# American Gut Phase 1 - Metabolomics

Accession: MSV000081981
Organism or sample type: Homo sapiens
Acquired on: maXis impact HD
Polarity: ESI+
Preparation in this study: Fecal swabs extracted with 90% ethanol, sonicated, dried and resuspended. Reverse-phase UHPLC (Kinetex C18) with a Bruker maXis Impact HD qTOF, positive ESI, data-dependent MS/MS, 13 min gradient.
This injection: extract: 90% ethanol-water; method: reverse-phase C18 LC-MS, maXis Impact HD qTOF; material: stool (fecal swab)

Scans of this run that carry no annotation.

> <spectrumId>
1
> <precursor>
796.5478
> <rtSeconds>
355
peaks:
796.545; 100
713.321; 5
89.056; 3
793.592; 3
437.238; 3
275.196; 3
131.088; 3
385.224; 3
493.244; 3
454.298; 2
753.197; 2
185.027; 2
311.189; 2
327.199; 2
496.546; 2
751.016; 2
171.113; 2
218.096; 2
317.226; 2
331.223; 2
548.095; 2
135.041; 2

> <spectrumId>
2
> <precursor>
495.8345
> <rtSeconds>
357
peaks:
184.073; 100
133.085; 24
89.059; 24
104.108; 23
177.111; 11
258.108; 10
144.074; 9
417.734; 9
124.999; 8
280.189; 8
401.164; 8
487.827; 8
428.761; 7
206.778; 7
442.207; 7
453.184; 7
378.182; 7
85.105; 7
375.203; 6
232.129; 5
406.245; 5
87.100; 5

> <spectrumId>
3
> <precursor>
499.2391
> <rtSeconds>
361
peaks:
499.242; 100
380.201; 70
406.182; 43
497.274; 42
184.074; 33
238.099; 29
496.345; 28
338.154; 24
381.208; 21
339.155; 14
457.204; 13
265.084; 13
485.307; 13
306.126; 13
497.343; 11
123.119; 10
175.149; 10
320.157; 10
177.110; 9
415.186; 9
407.183; 9
133.105; 8

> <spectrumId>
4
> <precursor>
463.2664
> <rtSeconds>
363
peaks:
463.264; 100
415.184; 11
205.196; 10
297.245; 9
89.059; 8
433.204; 8
451.201; 7
402.724; 6
271.157; 6
433.175; 6
397.176; 6
188.133; 5
85.066; 5
461.168; 5
328.690; 5
434.739; 5
426.320; 5
133.100; 5
223.190; 5
333.249; 5
459.045; 5
292.889; 4

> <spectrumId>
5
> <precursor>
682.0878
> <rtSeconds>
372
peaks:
133.086; 100
682.083; 86
680.431; 60
680.098; 54
89.059; 49
177.113; 48
221.137; 34
247.209; 25
385.180; 24
674.748; 23
407.202; 19
124.081; 17
676.076; 17
674.426; 16
265.165; 16
144.077; 15
117.091; 13
254.145; 12
87.041; 12
451.234; 12
276.158; 11
291.229; 11

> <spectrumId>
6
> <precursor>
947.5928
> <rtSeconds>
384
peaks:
947.592; 100
943.642; 8
944.649; 6
133.083; 5
291.234; 3
885.453; 3
393.282; 2
943.558; 1
862.473; 1
247.201; 1
861.483; 1
243.121; 1
90.061; 1
223.150; 1
287.147; 1
523.268; 1
525.326; 1
261.218; 1
87.047; 1
183.111; 1
927.608; 1
727.402; 1

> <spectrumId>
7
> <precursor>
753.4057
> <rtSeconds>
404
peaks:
753.403; 100
751.519; 48
693.376; 21
751.419; 19
513.323; 13
694.383; 10
453.298; 9
573.345; 9
633.357; 8
631.386; 7
750.389; 6
691.415; 6
571.365; 6
166.088; 5
184.074; 5
199.096; 4
173.128; 4
89.058; 4
431.312; 4
750.466; 4
221.139; 3
684.302; 3

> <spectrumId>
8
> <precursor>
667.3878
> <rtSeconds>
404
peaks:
607.344; 100
665.394; 71
487.303; 70
547.331; 61
664.474; 48
605.367; 46
665.470; 44
608.356; 34
663.456; 33
548.324; 30
609.355; 30
427.290; 28
89.061; 26
546.371; 25
606.376; 22
124.082; 19
161.131; 17
189.161; 17
607.421; 17
428.286; 16
488.301; 15
93.066; 15

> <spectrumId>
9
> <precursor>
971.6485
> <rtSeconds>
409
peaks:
971.652; 100
967.694; 9
968.696; 6
133.091; 3
969.513; 2
967.625; 2
968.446; 2
199.047; 2
913.481; 2
969.679; 2
199.136; 2
195.118; 1
967.084; 1
968.502; 1
802.675; 1
223.150; 1
966.691; 1
89.057; 1
149.133; 1
131.083; 1
969.343; 1
151.152; 1

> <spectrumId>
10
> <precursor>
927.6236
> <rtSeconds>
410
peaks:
927.622; 100
925.481; 29
923.669; 7
865.457; 6
924.676; 4
923.483; 4
745.416; 3
924.493; 3
866.453; 3
565.346; 3
89.059; 3
133.087; 3
805.435; 2
625.368; 2
685.389; 2
686.401; 2
566.362; 1
923.568; 1
925.375; 1
683.423; 1
505.331; 1
145.100; 1

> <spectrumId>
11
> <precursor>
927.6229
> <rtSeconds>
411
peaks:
927.622; 100
925.479; 34
865.456; 7
923.668; 7
924.675; 4
625.370; 3
685.390; 3
924.505; 3
133.086; 3
866.462; 3
89.059; 3
745.414; 3
805.439; 3
505.330; 2
923.534; 2
806.435; 2
686.415; 2
923.498; 2
906.661; 1
147.119; 1
565.379; 1
925.675; 1

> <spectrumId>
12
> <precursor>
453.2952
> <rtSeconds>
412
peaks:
453.294; 100
133.087; 14
89.058; 14
351.202; 10
177.110; 9
442.802; 7
144.076; 6
188.105; 5
351.700; 5
155.099; 5
442.302; 4
166.090; 3
232.134; 3
221.135; 3
134.088; 3
333.183; 2
443.312; 2
254.144; 2
279.710; 2
125.134; 2
210.117; 2
102.066; 1

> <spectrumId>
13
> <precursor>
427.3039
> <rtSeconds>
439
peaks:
427.302; 100
166.086; 16
120.080; 13
369.303; 2
382.314; 1
263.233; 1
425.220; 1
207.207; 1
407.755; 1
267.269; 1
109.103; 1
118.091; 1
133.086; 1
101.062; 1
292.239; 1
85.029; 1
389.037; 1
177.163; 1
81.068; 1
285.815; 1
384.270; 1
386.344; 1

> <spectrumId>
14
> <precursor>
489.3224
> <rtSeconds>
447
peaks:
489.323; 100
89.058; 13
133.086; 8
487.333; 7
188.104; 7
478.341; 7
166.091; 6
144.074; 5
373.214; 5
481.263; 4
478.828; 3
373.720; 3
210.119; 3
486.840; 3
177.112; 2
276.159; 2
80.053; 2
221.139; 2
377.216; 2
486.308; 2
337.241; 2
233.133; 2

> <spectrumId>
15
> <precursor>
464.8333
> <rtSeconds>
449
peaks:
456.813; 100
232.132; 98
89.061; 97
188.109; 97
239.144; 87
166.090; 81
351.212; 68
377.213; 65
456.286; 63
421.352; 62
210.121; 60
456.328; 60
333.183; 57
357.812; 57
287.143; 56
312.227; 56
443.811; 54
297.080; 52
350.006; 51
457.281; 51
306.208; 49
217.109; 48

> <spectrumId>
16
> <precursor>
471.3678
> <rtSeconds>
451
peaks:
471.363; 100
135.117; 12
469.318; 6
309.274; 6
468.309; 6
363.362; 5
111.099; 5
179.177; 5
235.241; 5
155.096; 5
127.150; 4
375.202; 4
161.115; 4
233.073; 4
304.154; 4
469.278; 4
157.079; 4
333.183; 4
463.322; 4
144.044; 4
207.175; 4
358.280; 4

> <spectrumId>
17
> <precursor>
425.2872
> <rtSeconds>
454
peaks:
425.291; 100
177.110; 9
423.347; 8
265.258; 7
187.185; 7
161.066; 6
283.318; 6
326.302; 6
307.003; 6
199.111; 5
289.256; 5
183.041; 5
322.320; 5
423.163; 5
194.074; 4
381.300; 4
123.119; 4
289.065; 4
363.336; 4
423.304; 4

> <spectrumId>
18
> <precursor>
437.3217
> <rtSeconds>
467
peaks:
437.325; 100
98.987; 19
435.311; 9
435.390; 8
407.184; 5
155.175; 5
259.137; 5
422.368; 5
159.082; 5
345.203; 5
393.179; 5
133.083; 5
253.077; 4
378.297; 4
162.107; 4
156.139; 4
377.266; 4
160.913; 4
404.458; 4
419.301; 4
326.308; 4
434.225; 4

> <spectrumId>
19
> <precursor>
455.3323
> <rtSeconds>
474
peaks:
455.336; 100
111.123; 6
414.225; 5
453.388; 5
437.393; 4
190.961; 4
453.242; 4
85.027; 3
347.333; 3
439.321; 3
356.331; 3
383.375; 3
453.346; 3
107.052; 3
212.034; 3
283.105; 3
397.326; 3
279.109; 2
263.166; 2
330.318; 2
411.283; 2
288.942; 2

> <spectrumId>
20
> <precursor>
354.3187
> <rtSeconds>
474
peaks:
331.300; 100
354.315; 32
75.027; 28
313.291; 27
314.298; 20
332.304; 19
131.090; 18
77.004; 16
85.047; 14
129.079; 13
95.014; 12
338.339; 10
335.270; 10
159.118; 10
93.029; 10
117.078; 10
252.096; 10
329.284; 10
130.079; 9
163.119; 9
111.061; 9
241.196; 9

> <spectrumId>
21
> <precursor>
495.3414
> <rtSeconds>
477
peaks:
311.294; 100
89.058; 35
493.347; 24
312.302; 20
133.086; 13
433.333; 12
177.112; 12
221.133; 11
98.982; 8
123.111; 7
85.101; 7
283.169; 6
102.067; 6
81.030; 6
415.243; 6
80.054; 6
213.092; 6
493.297; 6
284.823; 5
317.316; 5
355.352; 5
124.077; 5

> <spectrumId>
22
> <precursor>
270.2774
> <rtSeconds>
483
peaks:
85.100; 100
228.078; 100
96.088; 67

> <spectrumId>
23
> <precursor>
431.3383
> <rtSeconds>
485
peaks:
311.294; 100
312.301; 14
120.083; 14
197.020; 6
431.334; 6
98.983; 6
256.067; 5
293.288; 5
120.050; 5
191.066; 4
109.102; 4
125.124; 4
429.362; 4
175.112; 4
373.262; 4
166.088; 4
410.288; 4
180.983; 3
285.289; 3
134.106; 3
165.085; 3
291.293; 3

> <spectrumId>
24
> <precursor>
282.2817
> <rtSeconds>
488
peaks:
282.279; 100
107.092; 12
155.085; 11
144.135; 10
103.038; 8
201.121; 8
263.237; 6
109.102; 6
242.733; 5

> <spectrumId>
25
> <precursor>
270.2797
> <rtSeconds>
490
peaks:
270.281; 100
97.101; 3
253.270; 3
252.269; 2
267.230; 2
84.086; 2
95.089; 2
111.117; 2
228.232; 2
117.968; 1
234.198; 1
255.076; 1
83.085; 1

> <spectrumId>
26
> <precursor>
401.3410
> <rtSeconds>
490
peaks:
401.341; 100
184.073; 10
321.243; 7
237.163; 7
95.087; 6
233.222; 6
186.136; 6
207.208; 5
233.109; 5
158.110; 5
147.120; 4
171.119; 4
215.186; 4
243.177; 4
133.101; 4
320.141; 4
243.202; 4
274.940; 4
399.659; 4
151.142; 4
193.079; 4
343.256; 4

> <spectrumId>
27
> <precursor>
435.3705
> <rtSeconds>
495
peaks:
98.983; 100
311.297; 92
164.989; 21
312.294; 19
213.007; 18
116.995; 17
137.061; 14
133.083; 12
433.297; 12
197.012; 11
433.383; 11
199.002; 9
226.096; 9
267.180; 9
433.759; 9
109.104; 8
117.086; 8
377.340; 8
169.079; 8
297.208; 8
112.120; 7
231.017; 7

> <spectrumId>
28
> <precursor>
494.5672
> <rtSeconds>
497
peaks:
494.566; 100
98.983; 21
433.322; 6
434.326; 6
377.359; 5
83.085; 5
77.051; 5
133.100; 5
115.056; 4
137.135; 4
492.379; 4
453.428; 4
81.033; 4
316.217; 4
394.259; 4
459.298; 4
82.071; 4
307.268; 4
478.443; 4
157.120; 3
250.945; 3
283.173; 3

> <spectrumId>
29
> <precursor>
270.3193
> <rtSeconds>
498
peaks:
208.146; 100
195.130; 97
84.077; 94
97.065; 90
228.237; 84

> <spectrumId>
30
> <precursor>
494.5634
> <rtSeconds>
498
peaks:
494.567; 100
98.982; 8
453.335; 8
89.060; 7
117.092; 7
83.084; 6
184.075; 6
483.662; 5
204.144; 5
123.118; 5
97.098; 5
179.110; 5
85.109; 4
124.081; 4
435.284; 4
491.791; 4
157.124; 4
122.100; 4
419.806; 4
86.047; 4
138.135; 4
145.039; 4

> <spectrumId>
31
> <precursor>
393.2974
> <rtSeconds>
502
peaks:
393.303; 100
149.024; 91
111.114; 15
113.135; 13
159.078; 10
109.100; 9
297.152; 9
89.046; 8
167.034; 7
150.029; 6
365.243; 6
391.358; 5

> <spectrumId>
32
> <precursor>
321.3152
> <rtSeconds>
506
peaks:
321.317; 100
97.100; 17
303.303; 16
81.069; 13
265.253; 11
109.100; 9
257.050; 9
83.084; 8
128.116; 8
177.164; 7
105.047; 7
85.098; 6
138.094; 6
85.067; 6
111.081; 6
125.131; 6
136.122; 6
151.144; 6
195.167; 6
200.209; 6
207.208; 6
95.087; 5

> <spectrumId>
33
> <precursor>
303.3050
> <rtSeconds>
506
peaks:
303.308; 100
219.210; 41
205.196; 40
97.101; 36
202.076; 36
212.235; 36
119.086; 32

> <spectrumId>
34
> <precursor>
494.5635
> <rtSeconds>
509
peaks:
494.567; 100
98.982; 14
89.063; 9
187.034; 8
268.301; 6
270.898; 5
271.318; 5
475.381; 5
115.074; 5
356.324; 5
492.141; 4
378.378; 4
423.402; 4
490.054; 4
435.349; 4
170.195; 4
267.174; 3
209.193; 3
341.204; 3
382.371; 3
492.555; 3
98.962; 3

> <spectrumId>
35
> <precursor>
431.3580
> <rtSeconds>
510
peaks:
98.983; 100
429.330; 95
429.290; 89
167.074; 55
205.092; 52
179.068; 49
115.056; 37
210.990; 37
93.068; 36
177.055; 36
416.337; 36
361.309; 35
166.092; 34
180.179; 34
203.082; 34
92.083; 33
196.976; 33
81.073; 29
137.067; 28
152.002; 28
194.999; 28
202.095; 27

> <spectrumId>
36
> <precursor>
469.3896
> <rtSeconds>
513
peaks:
469.387; 100
466.537; 10
467.541; 10
467.372; 3
467.328; 3
449.440; 3
467.273; 3
466.492; 3
175.092; 2
333.309; 2
396.004; 2
165.123; 2
466.408; 2
164.086; 2
431.302; 2
450.414; 2
203.027; 2
203.104; 2
411.822; 2
450.811; 2
467.211; 2
299.194; 2

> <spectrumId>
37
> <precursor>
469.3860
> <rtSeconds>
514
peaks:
469.387; 100
466.536; 10
467.536; 4
301.771; 3
467.307; 3
467.446; 3
133.062; 2
147.119; 2
149.129; 2
133.083; 2
427.011; 2
439.826; 2
224.125; 2
239.141; 2
204.035; 1
354.338; 1
84.080; 1
97.100; 1
423.368; 1
81.065; 1
98.982; 1
182.153; 1

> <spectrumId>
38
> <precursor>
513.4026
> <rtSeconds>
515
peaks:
133.084; 100
511.363; 85
98.060; 61
216.150; 59
87.044; 51
256.262; 48
162.076; 46
371.155; 46
221.141; 42
431.353; 42
478.473; 41
137.097; 39
429.283; 39
278.174; 38
510.510; 35
184.125; 33
511.459; 33
171.076; 32
411.366; 32
465.369; 32
229.135; 29
411.275; 29

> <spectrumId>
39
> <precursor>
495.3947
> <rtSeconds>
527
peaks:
98.984; 100
267.172; 30
435.362; 29
457.348; 16
453.326; 7
493.550; 6
89.058; 5
295.222; 5
474.474; 5
492.358; 4
493.352; 4
495.402; 4
170.158; 4
269.192; 4
169.194; 3
283.172; 3
338.192; 3
116.994; 3
368.169; 3
428.811; 3
205.035; 3
99.990; 3

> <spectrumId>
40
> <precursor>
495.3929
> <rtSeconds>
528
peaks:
98.983; 100
435.359; 16
267.173; 15
436.361; 13
457.341; 11
268.180; 5
187.032; 4
453.326; 4
85.100; 4
116.996; 4
458.341; 3
476.410; 2
493.222; 2
493.547; 2

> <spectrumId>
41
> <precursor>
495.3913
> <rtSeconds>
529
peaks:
98.984; 100
435.361; 19
267.171; 17
457.348; 9
116.992; 6
436.361; 5
268.178; 4
85.100; 3
453.342; 3

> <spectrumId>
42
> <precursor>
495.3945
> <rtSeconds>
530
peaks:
98.983; 100
435.363; 24
267.174; 22
436.367; 7
457.344; 7
116.993; 7
454.335; 5
268.179; 3
493.225; 2
453.330; 2

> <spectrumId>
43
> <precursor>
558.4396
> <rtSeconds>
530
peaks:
124.087; 100
117.091; 12
175.132; 12
215.146; 11
126.066; 8
186.122; 8
123.091; 7
125.079; 7
81.031; 6
87.045; 6
233.175; 5
98.984; 4
157.104; 4
302.217; 3
108.085; 3
99.079; 3
313.198; 3
244.169; 3
556.367; 3
291.206; 3
390.258; 3
116.994; 2

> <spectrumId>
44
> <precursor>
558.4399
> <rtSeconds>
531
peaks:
124.087; 100
117.090; 29
215.144; 11
175.132; 9
186.123; 7
291.213; 6
126.067; 6
233.173; 5
435.365; 5
488.332; 5
137.105; 5
98.981; 5
556.370; 5
123.089; 4
244.158; 4
125.083; 4
407.302; 4
273.188; 4
195.149; 3
313.201; 3
371.236; 3
556.447; 3

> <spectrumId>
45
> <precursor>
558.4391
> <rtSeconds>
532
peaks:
124.087; 100
117.090; 15
175.131; 12
125.075; 9
186.129; 8
126.065; 7
81.034; 6
123.095; 5
98.984; 5
116.891; 4
215.146; 4
291.208; 4
233.174; 4
197.115; 4
514.862; 4
353.057; 3
185.116; 3
248.133; 3
366.269; 3
380.834; 3
397.284; 3
108.085; 3

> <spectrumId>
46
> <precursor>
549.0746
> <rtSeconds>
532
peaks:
117.090; 100
175.134; 65
233.175; 34
108.090; 27
146.112; 24
99.083; 18
547.382; 17
98.984; 16
115.074; 15
407.306; 14
546.546; 14
284.299; 14
282.026; 13
530.531; 12
176.133; 12
280.274; 12
479.333; 11
137.107; 11
169.132; 10
304.681; 10
518.317; 10
101.094; 9

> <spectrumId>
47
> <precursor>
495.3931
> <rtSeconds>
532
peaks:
98.984; 100
435.363; 33
267.172; 27
457.342; 10
116.993; 7
436.362; 7
268.177; 5
493.561; 3
285.184; 3
453.332; 2
119.087; 2
458.347; 2

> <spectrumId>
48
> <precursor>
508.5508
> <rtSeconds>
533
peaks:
508.551; 100
98.984; 16
282.277; 14
490.450; 10
99.080; 8
236.237; 8
167.033; 7
262.252; 7
256.268; 6
462.859; 6
76.103; 6
284.300; 6
506.428; 6
238.170; 5
310.331; 5
133.081; 5
153.058; 5
505.478; 5
89.058; 5
194.115; 5
452.138; 4
285.299; 4

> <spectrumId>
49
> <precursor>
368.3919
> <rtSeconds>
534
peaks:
117.069; 100
366.429; 91
145.104; 87
159.116; 81
187.108; 76
200.199; 72
228.232; 65
97.101; 57
81.067; 48
351.326; 48
284.296; 46
215.175; 44
236.245; 44
350.326; 43
105.071; 39
160.123; 39
349.330; 39
184.167; 37
217.201; 33
143.085; 31
201.045; 30
268.296; 30

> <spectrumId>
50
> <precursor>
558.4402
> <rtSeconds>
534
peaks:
124.087; 100
125.088; 25
117.092; 17
126.067; 14
175.130; 13
215.146; 11
186.123; 10
233.176; 10
108.086; 7
555.417; 6
556.380; 5
81.033; 5
98.985; 4
447.293; 4
195.146; 4
331.223; 4
371.241; 3
115.074; 3
99.078; 3
196.140; 3
130.074; 3
189.120; 3

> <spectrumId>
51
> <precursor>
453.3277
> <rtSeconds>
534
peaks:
98.983; 100
453.334; 41
187.038; 31
435.357; 17
267.170; 10
283.162; 5
437.360; 5
449.996; 5
171.137; 4
434.744; 4
98.962; 4
268.173; 3
189.052; 3
451.196; 3
205.047; 3
392.363; 3
405.406; 3
335.107; 3
397.282; 3
433.339; 3
436.353; 3
451.344; 3

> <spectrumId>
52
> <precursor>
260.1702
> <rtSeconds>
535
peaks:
175.062; 100
85.100; 78
95.085; 71
205.053; 61
203.879; 56
201.079; 54
189.079; 51
132.045; 44

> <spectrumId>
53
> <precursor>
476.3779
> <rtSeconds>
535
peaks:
98.984; 100
267.174; 18
435.357; 17
116.994; 7
431.355; 5
268.177; 3

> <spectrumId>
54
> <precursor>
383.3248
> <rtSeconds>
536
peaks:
383.330; 100
83.085; 16
339.339; 14
340.366; 13
247.229; 13
103.021; 11
135.118; 10
381.273; 10
315.307; 9
231.152; 9
201.169; 8
236.238; 7
271.246; 7
341.356; 7
254.244; 7
296.300; 6
321.246; 6
337.224; 6
228.231; 6
381.358; 5

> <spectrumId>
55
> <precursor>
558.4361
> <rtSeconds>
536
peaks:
124.087; 100
126.067; 10
125.074; 9
98.983; 9
123.093; 7
435.368; 5
261.170; 4
556.386; 4
111.120; 3
291.221; 3
192.103; 3
108.085; 3
186.121; 3
121.887; 2
334.343; 2
273.183; 2
371.252; 2
296.008; 2
299.284; 2
96.053; 2
150.088; 2
173.022; 2

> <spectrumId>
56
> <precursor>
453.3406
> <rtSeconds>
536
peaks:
98.984; 100
453.339; 42
187.040; 39
267.174; 15
85.100; 8
235.226; 8
435.367; 8
436.377; 8
116.998; 7
267.123; 6
451.397; 6
450.450; 5
436.230; 5
451.350; 5
246.229; 5
190.044; 4
213.979; 4
89.063; 4
223.215; 4
239.145; 4
240.268; 4
451.240; 4

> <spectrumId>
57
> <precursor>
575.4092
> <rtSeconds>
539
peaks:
117.092; 100
175.130; 50
575.413; 41
233.173; 34
81.033; 33
244.173; 31
215.146; 22
186.121; 21
331.226; 17
115.075; 16
291.224; 15
263.237; 14
573.358; 13
389.269; 12
176.141; 11
209.137; 10
117.053; 10
487.325; 10
573.495; 9
141.104; 9
206.142; 9
138.088; 9

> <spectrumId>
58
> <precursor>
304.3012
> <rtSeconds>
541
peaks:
304.302; 100
211.095; 6
80.048; 5
208.111; 5
259.963; 4
245.001; 3
219.139; 3
245.078; 3

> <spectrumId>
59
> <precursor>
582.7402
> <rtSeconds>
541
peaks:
117.090; 100
215.145; 37
175.133; 28
81.029; 23
186.120; 23
247.825; 21
101.096; 20
233.169; 19
273.191; 17
429.288; 17
579.245; 16
282.281; 14
307.308; 13
98.981; 12
99.080; 12
267.173; 12
286.197; 12
291.213; 12
175.109; 12
308.291; 11
487.323; 11
326.297; 11

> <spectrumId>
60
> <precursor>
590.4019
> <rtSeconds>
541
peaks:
590.402; 100
117.093; 32
310.311; 18
158.120; 16
587.537; 12
81.031; 11
588.448; 11
247.829; 10
435.361; 10
153.063; 10
89.063; 9
98.984; 9
554.219; 8
543.148; 7
161.111; 7
313.199; 7
588.574; 7
154.120; 7
158.930; 7
225.195; 7
430.305; 6
75.043; 6

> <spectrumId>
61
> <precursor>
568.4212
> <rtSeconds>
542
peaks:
175.132; 100
117.090; 76
566.559; 55
310.312; 54
565.570; 48
282.281; 42
108.085; 37
146.113; 31
115.078; 28
283.285; 24
186.126; 17
233.177; 17
262.270; 17
99.081; 16
292.217; 15
300.307; 15
371.315; 14
319.152; 13
327.225; 12
104.108; 12
223.130; 12
565.336; 12

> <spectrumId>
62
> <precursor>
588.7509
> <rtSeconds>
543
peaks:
175.130; 100
586.043; 83
233.180; 75
273.190; 54
81.031; 50
243.936; 47
117.092; 43
583.071; 43
186.124; 42
585.537; 42
152.079; 37
363.375; 37
149.129; 36
342.217; 35
176.142; 33
429.285; 33
121.093; 32
435.361; 32
503.317; 32
431.265; 31
183.180; 30
573.512; 30

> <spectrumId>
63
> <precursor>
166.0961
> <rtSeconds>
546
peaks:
166.097; 100
124.086; 50
148.089; 10
83.059; 7
125.067; 6
84.043; 4
120.043; 4
132.070; 3
149.071; 2
